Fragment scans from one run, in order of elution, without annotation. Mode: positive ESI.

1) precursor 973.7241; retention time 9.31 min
67.9267	7,
113.1279	6,
161.0654	5,
197.0962	6,
239.0019	5,
348.1295	8,
351.2133	8,
372.7875	6,
484.7669	6,
507.4940	9,
524.5807	6,
571.5871	9,
579.6523	6,
653.2853	8,
669.3561	6,
669.4601	19,
705.2832	6,
709.7286	6,
725.2570	7,
820.4713	9,
953.8257	7,
973.7165	100

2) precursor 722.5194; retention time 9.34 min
41.0201	27,
41.0367	11,
59.0617	90,
59.0821	29,
60.0585	40,
60.0813	100,
110.8619	11,
164.1709	17,
340.3543	11,
345.7588	21,
347.2955	18,
387.8516	10,
397.2849	20,
398.2731	19,
417.2593	16,
452.3457	12,
548.0981	10,
550.9124	14,
551.3041	26,
607.3766	18,
641.7969	10,
666.3626	24

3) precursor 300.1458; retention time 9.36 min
65.0339	6,
80.0447	23,
93.0549	16,
102.9639	3,
102.9858	3,
106.0621	100,
106.1173	10,
147.0361	4,
180.0521	3,
186.7890	4,
239.0994	5,
242.0574	6,
261.8697	4

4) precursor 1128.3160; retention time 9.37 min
62.9612	10,
147.8569	10,
208.0278	27,
221.0789	38,
281.0469	21,
295.1084	24,
298.1941	12,
326.0365	10,
355.0651	67,
359.4129	10,
370.0646	10,
415.0424	40,
429.0856	100,
429.1418	15,
489.0594	25,
523.7708	10,
552.9503	10,
609.9845	10,
839.4335	41,
932.2234	22,
1081.6108	12,
1128.3282	11

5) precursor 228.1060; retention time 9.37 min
51.0235	10,
55.0501	6,
84.9831	25,
93.0794	4,
106.0640	100,
106.1413	5,
140.9728	4,
149.0441	5,
153.1392	4,
166.8684	5,
186.0500	20,
190.9638	10

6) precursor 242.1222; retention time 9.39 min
55.0702	5,
57.0263	12,
71.0698	40,
93.0586	35,
93.1093	5,
106.0617	100,
106.0915	22,
111.1526	6,
145.0804	29,
153.8510	6,
164.0490	23,
164.0953	11,
186.0672	10,
196.0850	7,
196.7794	5,
240.0989	7,
240.2681	5

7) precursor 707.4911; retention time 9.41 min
45.0463	100,
121.0983	5,
182.8938	6,
186.2166	5,
216.0270	5,
222.2597	4,
259.7089	5,
304.3688	5,
320.7304	5,
357.8253	5,
371.8347	6,
379.3972	6,
391.7052	6,
435.2717	6,
446.2346	4,
486.9113	5,
495.2601	8,
495.4269	4,
532.9285	4,
551.3141	14,
577.7928	5,
597.4948	5

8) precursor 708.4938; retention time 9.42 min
45.0441	100,
45.0599	20,
48.9918	7,
66.9727	9,
77.9885	8,
226.1031	8,
315.1933	8,
322.6602	7,
365.1971	8,
385.3694	7,
389.2127	8,
473.0153	8,
492.6920	9,
508.3824	7,
548.6238	18,
552.8984	8,
579.6707	8,
588.3104	12,
623.5939	7,
649.5737	9,
663.4558	15,
687.1282	7

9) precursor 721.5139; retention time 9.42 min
59.0608	100,
59.0916	18,
118.8513	14,
188.2286	13,
193.2253	23,
226.0176	13,
263.7419	11,
265.8711	13,
347.2874	25,
349.7335	12,
377.6840	11,
384.4227	13,
397.2679	12,
397.3188	14,
420.7285	11,
429.1259	24,
433.3582	12,
464.4371	11,
465.0294	11,
646.4142	11,
658.3768	11,
721.5219	16

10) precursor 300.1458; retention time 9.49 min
43.0534	33,
59.0365	10,
64.8979	4,
78.0340	31,
78.0597	10,
93.0590	41,
106.0624	100,
108.0736	8,
109.9758	22,
147.0297	5,
168.0452	8,
174.7887	4,
187.9371	4,
198.0950	10,
250.0721	10,
256.8927	5,
267.0731	4,
274.3116	5,
282.1454	17,
300.1420	50

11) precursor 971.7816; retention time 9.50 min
45.0449	100,
91.0552	10,
123.1185	11,
135.1179	10,
176.0440	5,
183.0010	5,
230.1710	5,
340.7890	5,
364.7581	5,
387.2912	9,
406.3239	9,
408.2743	6,
447.9348	5,
605.9204	5,
644.5074	5,
647.5264	5,
660.6779	6,
668.1674	5,
779.6589	11,
873.6091	10,
894.8002	5,
903.7668	7

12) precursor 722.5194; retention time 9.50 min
59.0593	100,
60.0828	25,
137.9638	11,
146.1138	14,
168.8222	8,
356.1322	8,
377.8402	9,
378.8681	9,
386.8930	8,
398.2986	15,
447.4366	8,
493.1255	8,
495.2554	16,
516.2610	8,
523.3953	10,
534.2161	8,
535.3708	8,
591.8073	53,
607.3917	16,
614.6186	9,
634.9903	8,
663.4442	54

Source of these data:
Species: Rattus norvegicus
Sample: treatment: resistant starch (high-amylose starch); group: pooled sample per diet group; material: plasma; method: lipidomics CSH MS/MS positive
Title: Metabolomics Workbench ST000343 - GNPS - Modification of metabolites by gut microbiota in response to diet
